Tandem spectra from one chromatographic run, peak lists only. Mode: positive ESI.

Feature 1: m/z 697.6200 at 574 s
59.0629; 98
369.3658; 124
370.3565; 124
400.3723; 103
433.3605; 175
580.5397; 124
582.5378; 280
582.5489; 62
600.4578; 158
697.6158; 1000

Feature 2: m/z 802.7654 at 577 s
184.0735; 134
505.4276; 160
520.5137; 191
522.5225; 306
540.5280; 131
573.4828; 109
601.5186; 437
784.5787; 156
784.7565; 297
802.7634; 1000

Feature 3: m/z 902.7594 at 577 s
313.2771; 55
591.5059; 80
603.5079; 66
615.5031; 75
629.4944; 179
815.6988; 69
867.7241; 68
885.7415; 204
895.7327; 124
902.7616; 1000

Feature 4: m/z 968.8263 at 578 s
102.1310; 441
339.2914; 669
575.5007; 698
603.5222; 357
605.5417; 716
647.5176; 370
651.5408; 557
933.7758; 1000
951.7076; 673
951.7652; 449

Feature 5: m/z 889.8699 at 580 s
88.1119; 118
576.4931; 153
577.5195; 208
578.5212; 470
590.4821; 152
616.5058; 122
788.5778; 121
802.7680; 139
872.7603; 362
889.8674; 1000

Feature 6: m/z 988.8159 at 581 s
511.3632; 559
893.5194; 506
907.5293; 1000
923.5396; 676
925.5417; 687
937.5630; 432
953.6012; 752
953.7670; 556
956.7386; 393
971.7803; 715

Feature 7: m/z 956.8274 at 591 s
88.1137; 77
621.4815; 18
874.6873; 137
874.7153; 60
898.7012; 27
939.7345; 23
939.7704; 34
947.6869; 37
953.6790; 17
956.8177; 1000

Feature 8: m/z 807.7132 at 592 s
59.0626; 95
184.0746; 122
493.4255; 85
495.4495; 64
519.4387; 81
547.4630; 96
549.4844; 114
575.5049; 97
772.4432; 48
807.7188; 1000

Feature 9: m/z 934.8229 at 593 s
59.0626; 42
88.1137; 88
601.5239; 42
874.6266; 36
874.6578; 71
881.7415; 29
916.8641; 30
917.7132; 201
917.7596; 30
934.8162; 1000

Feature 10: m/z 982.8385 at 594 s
88.1127; 85
487.4130; 55
657.5115; 54
824.6780; 38
900.7050; 129
900.7344; 137
924.7151; 70
965.7307; 415
965.8218; 36
982.8372; 1000

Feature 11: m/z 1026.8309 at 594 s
88.1127; 60
184.0728; 38
429.3723; 966
430.3790; 111
445.3709; 189
446.3683; 34
660.4666; 35
899.6975; 40
966.7860; 34
1026.8391; 1000

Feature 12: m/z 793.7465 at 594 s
494.4266; 461
495.4394; 597
496.4432; 953
519.4394; 526
520.4444; 1000
522.4578; 533
547.4711; 376
548.4749; 805
575.5016; 336
576.5062; 977

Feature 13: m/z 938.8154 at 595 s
88.1134; 151
577.5137; 16
601.5140; 26
603.5375; 101
623.5014; 38
625.5173; 40
627.5337; 93
843.7228; 28
921.7551; 40
938.8058; 1000

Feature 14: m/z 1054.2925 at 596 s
184.0729; 22
221.0831; 29
281.0518; 37
341.0173; 16
355.0697; 117
415.0391; 16
429.0888; 60
503.1071; 45
1037.2811; 24
1054.2924; 1000

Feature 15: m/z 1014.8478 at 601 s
88.1135; 149
575.4893; 13
850.7043; 15
902.7132; 15
954.6964; 124
955.6833; 19
997.6506; 33
997.6744; 42
997.7202; 16
1014.8414; 1000

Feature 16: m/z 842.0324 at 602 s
88.1125; 264
89.1169; 133
521.4619; 161
544.5539; 328
561.4852; 1000
582.5435; 170

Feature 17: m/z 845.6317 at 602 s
546.4584; 348
547.4705; 645
548.4744; 1000
549.4868; 541
550.4912; 767
572.4751; 556
573.4858; 400
574.4879; 710
600.5056; 648
828.7140; 638

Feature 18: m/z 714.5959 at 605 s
147.1145; 38
159.1171; 29
161.1317; 29
287.2668; 36
367.3328; 200
369.2202; 34
369.3528; 1000
385.3521; 82
485.4359; 31
714.6051; 403

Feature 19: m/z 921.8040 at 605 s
575.5014; 596
576.5062; 1000
599.5024; 269
600.5059; 447
602.5221; 250
622.4883; 227
624.5060; 383
626.5204; 211
648.5065; 302
904.7441; 583

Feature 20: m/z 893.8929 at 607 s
88.1127; 1000
89.1160; 421
577.5118; 551
579.5282; 497
605.5410; 714
606.5430; 447
806.5650; 518
846.6550; 841
858.6951; 611
876.7397; 421

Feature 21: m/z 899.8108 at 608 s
598.4850; 281
599.4938; 556
600.5020; 751
601.5095; 858
602.5157; 876
603.5239; 585
604.5297; 445
864.7408; 101
881.7539; 66
882.7529; 1000

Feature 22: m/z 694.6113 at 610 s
149.1329; 22
407.2612; 29
457.3594; 52
471.3747; 21
485.3965; 34
553.4585; 26
579.5364; 1000
677.5219; 29
677.5817; 54
694.6137; 272

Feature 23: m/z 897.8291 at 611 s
287.2368; 103
575.5018; 680
576.5049; 1000
598.4896; 187
599.5015; 203
600.5054; 391
602.5204; 177
623.5020; 175
624.5046; 391
880.7443; 550

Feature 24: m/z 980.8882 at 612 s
102.1283; 1000
291.2286; 23
429.3655; 21
655.4988; 65
963.7240; 350

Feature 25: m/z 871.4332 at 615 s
551.5105; 263
573.4806; 302
575.4979; 1000
577.5106; 298
597.4843; 281
599.5002; 901
601.5178; 436
603.5404; 365
853.7311; 226
855.7493; 512

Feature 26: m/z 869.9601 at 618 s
88.1136; 135
184.0733; 179
525.4597; 53
553.5193; 72
565.4971; 73
572.5717; 149
572.5923; 55
587.5071; 56
600.5161; 56
782.5692; 1000

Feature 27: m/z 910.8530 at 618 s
589.5168; 1000
599.5025; 155
601.5169; 248
603.5298; 122
611.5017; 251
613.5181; 184
623.5016; 167
625.5181; 213
892.8460; 354
893.7545; 434

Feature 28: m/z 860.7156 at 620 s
561.4860; 756
563.5019; 1000
573.4855; 85
575.5012; 440
577.5162; 46
587.5016; 484
589.5165; 156
601.5168; 753
603.5297; 73
843.7391; 146

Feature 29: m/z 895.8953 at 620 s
88.1137; 1000
89.1172; 232
116.1438; 137
561.4902; 216
563.5085; 325
575.5058; 214
579.5247; 176
601.5163; 224
621.5295; 145
808.5840; 347

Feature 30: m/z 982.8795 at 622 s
88.1129; 8
102.1286; 384
429.3730; 14
589.5159; 9
965.7132; 10
965.7496; 14
982.8713; 1000

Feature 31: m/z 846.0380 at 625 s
184.0664; 29
184.0715; 179
252.2665; 51
546.5513; 187
546.5876; 50
548.5837; 275
573.4735; 77
758.5670; 1000
828.8281; 92

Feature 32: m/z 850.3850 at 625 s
549.4857; 238
550.4899; 439
551.5009; 232
552.5053; 403
575.5012; 448
576.5054; 1000
577.5132; 183
578.5201; 283
603.5328; 48
604.5359; 124

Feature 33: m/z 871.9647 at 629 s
184.0760; 179
572.5770; 1000
574.5864; 740
576.4981; 189
598.4830; 138
600.5037; 173
784.5828; 792
784.6062; 167
854.8149; 305
854.8457; 268

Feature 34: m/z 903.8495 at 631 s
579.5244; 102
600.5065; 94
601.5131; 380
602.5192; 619
603.5253; 1000
604.5311; 943
605.5391; 705
606.5430; 509
629.5397; 111
886.7803; 492

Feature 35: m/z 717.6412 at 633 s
147.1173; 33
162.1377; 47
244.2106; 37
260.2410; 33
274.2644; 31
369.3504; 285
369.3794; 35
370.3564; 913
371.3588; 1000
372.3638; 340

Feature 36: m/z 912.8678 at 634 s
264.2687; 175
591.5330; 1000
599.4960; 178
613.5150; 305
614.6239; 186
625.5164; 280
630.6127; 185
632.6323; 915
894.8622; 467
895.7662; 371

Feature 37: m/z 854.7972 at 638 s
552.4996; 66
553.5063; 164
554.5080; 162
555.5175; 80
577.5196; 53
578.5225; 103
579.5258; 230
580.5270; 333
581.5336; 222
854.7927; 1000

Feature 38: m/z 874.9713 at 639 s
263.2386; 33
573.4794; 24
575.5013; 975
577.5153; 860
601.5142; 1000
603.5315; 140
857.7583; 120
857.8387; 25

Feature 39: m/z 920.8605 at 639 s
59.0642; 11
88.1134; 237
551.4986; 12
575.4858; 7
575.5140; 8
577.5200; 42
578.5184; 12
860.7820; 11
903.8861; 15
920.8517; 1000

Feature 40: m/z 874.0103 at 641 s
369.3465; 378
574.5897; 1000
575.4999; 722
576.4979; 680
576.5360; 376
591.5336; 529
599.5004; 500
600.5026; 570
786.5731; 389
856.8427; 427

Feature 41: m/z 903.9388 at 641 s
578.5206; 38
601.5166; 302
602.5204; 533
603.5322; 682
604.5346; 1000
605.5491; 263
606.5510; 469
630.5507; 73
886.7903; 177
900.9041; 42

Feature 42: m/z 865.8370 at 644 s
563.5014; 179
564.5056; 332
565.5178; 500
566.5209; 897
577.5155; 422
578.5206; 841
580.5357; 134
591.5333; 488
592.5366; 1000
606.5526; 182

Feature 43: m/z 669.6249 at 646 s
147.1175; 22
148.1209; 24
161.1324; 26
162.1356; 23
244.2129; 22
369.3523; 217
370.3549; 757
371.3577; 1000
372.3619; 370
669.6273; 371

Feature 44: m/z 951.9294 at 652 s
88.1134; 1000
89.1163; 273
102.1286; 638
579.5347; 241
580.5314; 139
604.5228; 88
606.5593; 135
667.4637; 192
909.7709; 107
936.8179; 109

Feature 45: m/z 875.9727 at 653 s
575.5014; 488
576.5075; 1000
577.5178; 696
578.5222; 785
601.5182; 471
602.5253; 984
604.5343; 133
788.6320; 108
858.7559; 186
858.8517; 86

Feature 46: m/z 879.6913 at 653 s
265.2526; 24
577.5200; 634
578.5223; 944
579.5328; 627
580.5366; 844
605.5491; 615
606.5527; 1000
608.5700; 37
862.7903; 22

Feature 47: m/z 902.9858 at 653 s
577.5131; 68
578.5271; 34
601.5198; 226
603.5325; 1000
603.6230; 62
605.5480; 200
606.5640; 35
629.5503; 100
885.7839; 60
885.8367; 43

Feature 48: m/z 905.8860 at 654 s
578.5198; 43
603.5350; 544
604.5387; 859
605.5505; 675
606.5532; 1000
607.5667; 94
608.5695; 179
632.5693; 77
888.8094; 65
902.9156; 34

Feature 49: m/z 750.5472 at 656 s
88.1124; 1000
369.3592; 408

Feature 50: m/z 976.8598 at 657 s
88.1135; 87
102.1282; 142
601.5081; 18
603.5295; 12
605.5468; 42
679.5524; 25
829.6990; 131
829.7260; 72
958.7382; 22
976.8609; 1000

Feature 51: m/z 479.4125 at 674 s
88.1128; 1000
89.1169; 208

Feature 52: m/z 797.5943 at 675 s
184.0737; 71
369.3436; 699
737.3781; 286
737.5695; 1000
737.6809; 143
755.5786; 723
755.6130; 145

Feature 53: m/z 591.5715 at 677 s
85.0985; 17
88.1134; 71
291.2248; 32
538.3105; 175
574.3945; 181
591.5717; 1000

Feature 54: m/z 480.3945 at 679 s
88.1135; 1000
89.1159; 378
102.1287; 85
223.0714; 27
355.0722; 113
445.3669; 102
463.3994; 52

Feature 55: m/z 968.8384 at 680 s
575.5105; 77
599.5005; 125
601.5193; 129
603.5391; 232
669.5485; 60
669.6167; 688
671.5809; 1000
671.6298; 932
939.8394; 132
951.8756; 546

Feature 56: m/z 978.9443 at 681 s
59.0620; 21
88.1139; 243
601.5194; 50
604.5364; 34
607.5586; 84
681.6218; 72
943.8115; 147
943.8356; 63
961.7446; 21
978.9302; 1000

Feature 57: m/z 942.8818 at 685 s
575.5094; 181
593.5846; 282
603.5301; 215
641.5893; 135
643.5971; 257
645.6105; 602
647.6328; 334
669.6126; 151
925.8620; 327
942.8733; 1000

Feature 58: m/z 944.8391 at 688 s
367.3335; 35
369.3546; 184
603.5339; 68
623.5747; 626
645.6174; 343
647.5738; 453
671.6119; 33
927.8151; 37
927.8538; 37
944.8457; 1000

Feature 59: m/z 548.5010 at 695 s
102.1293; 138
107.0471; 106
149.0614; 505
167.0713; 322
205.1216; 94
419.3523; 771
451.3685; 84
468.3828; 396
475.4124; 1000
531.4079; 620

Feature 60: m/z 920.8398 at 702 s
367.3331; 22
369.3510; 31
621.5641; 29
623.5743; 1000
647.5755; 172
647.6237; 21
920.8431; 707

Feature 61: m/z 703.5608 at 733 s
184.0726; 73
247.1266; 25
317.2027; 27
335.2162; 73
563.4384; 29
614.4600; 47
615.4693; 188
685.5511; 121
686.5540; 23
703.5618; 1000

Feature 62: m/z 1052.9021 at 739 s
547.4164; 28
579.4393; 333
635.5028; 327
814.7188; 1000
815.7215; 23
979.8146; 38
1001.8159; 24
1035.8708; 204
1052.8999; 909

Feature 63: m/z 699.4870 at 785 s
579.5303; 227
601.5104; 292
699.4896; 1000

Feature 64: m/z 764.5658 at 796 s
88.1118; 7
102.1286; 119
184.0716; 8
413.2704; 16
579.5331; 262
764.5681; 1000

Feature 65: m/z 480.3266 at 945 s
88.1132; 1000
89.1162; 307
102.1280; 39
207.0302; 56
223.0643; 80
281.0511; 99
371.0986; 57
419.8811; 76
463.3838; 40
480.3324; 126

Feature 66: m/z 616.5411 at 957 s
88.1095; 97
102.1287; 1000
297.0275; 71
414.2657; 210
455.3383; 220
497.3743; 276
556.1788; 146
565.3400; 441
581.3828; 248
599.4290; 151

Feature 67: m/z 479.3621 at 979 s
88.1130; 1000
89.1159; 203

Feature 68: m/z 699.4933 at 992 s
309.1427; 17
579.5374; 202
601.5172; 292
639.2186; 20
699.4924; 1000

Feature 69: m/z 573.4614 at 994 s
59.0631; 375
88.1157; 22
182.1895; 43
183.1924; 43
415.2736; 35
453.1716; 93
513.1746; 158
538.5003; 54
556.3209; 55
573.4609; 1000

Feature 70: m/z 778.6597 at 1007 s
221.0482; 121
237.0430; 87
473.3288; 135
489.3272; 33
491.3396; 205
725.6133; 40
731.5801; 39
743.6204; 1000
761.6279; 264
778.6572; 678

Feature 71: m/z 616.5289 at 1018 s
102.1289; 1000
283.0152; 112
413.2643; 181
441.3168; 187
565.3251; 106
565.3596; 212
581.3870; 268
599.3907; 218
599.4280; 327
616.5237; 828

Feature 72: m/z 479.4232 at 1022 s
88.1130; 1000
89.1164; 228

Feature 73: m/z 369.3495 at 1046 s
164.9536; 259
182.9636; 89
192.9602; 85
249.0420; 33
266.9792; 1000
309.0446; 33
309.1728; 40
311.1253; 46
352.2014; 46
369.3515; 281

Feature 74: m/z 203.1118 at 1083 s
82.9984; 633
101.0084; 1000
111.0065; 117
119.0199; 214
143.0175; 222
143.0552; 428
144.0555; 83
161.0329; 121
161.0656; 293
203.1100; 238

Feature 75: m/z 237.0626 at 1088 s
54.9913; 56
98.9757; 1000
116.9691; 179
158.9959; 572
159.0329; 180
177.0062; 96
177.0440; 113
195.0372; 112
219.0188; 50
219.0517; 68

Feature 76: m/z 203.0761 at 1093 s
82.9986; 756
101.0080; 1000
111.0031; 109
119.0208; 336
125.0270; 82
143.0199; 314
143.0555; 350
161.0262; 85
161.0673; 232
161.9689; 78

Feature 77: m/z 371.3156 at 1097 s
55.0583; 206
59.0617; 650
101.0588; 279
129.0581; 283
166.9487; 251
268.9757; 1000
293.0041; 190
298.9821; 192
310.8975; 195
326.2218; 250

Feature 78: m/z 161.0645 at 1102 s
82.9958; 548
91.0527; 265
100.9741; 186
101.0092; 1000
105.0720; 332
115.0522; 546
131.0524; 318
133.0643; 214
145.0711; 390
161.0684; 235

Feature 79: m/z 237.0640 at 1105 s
98.9761; 1000
116.9682; 93
116.9859; 68
158.9963; 562
159.0334; 194
177.0067; 128
177.0424; 78
195.0352; 110
219.0185; 45
219.0551; 120

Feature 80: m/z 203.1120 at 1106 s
82.9987; 438
101.0085; 1000
111.0028; 62
119.0186; 205
142.0359; 37
143.0175; 239
143.0537; 340
161.0311; 86
161.0665; 245
203.1119; 197

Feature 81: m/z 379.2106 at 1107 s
149.0248; 94
172.9407; 123
196.9430; 125
214.9534; 1000
232.9643; 334
256.9655; 239
256.9971; 149
258.9445; 87
258.9667; 121
275.0135; 233

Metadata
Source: Homo sapiens
Material: plasma
Clinical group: metabolic syndrome
Time: visit 1
Dataset: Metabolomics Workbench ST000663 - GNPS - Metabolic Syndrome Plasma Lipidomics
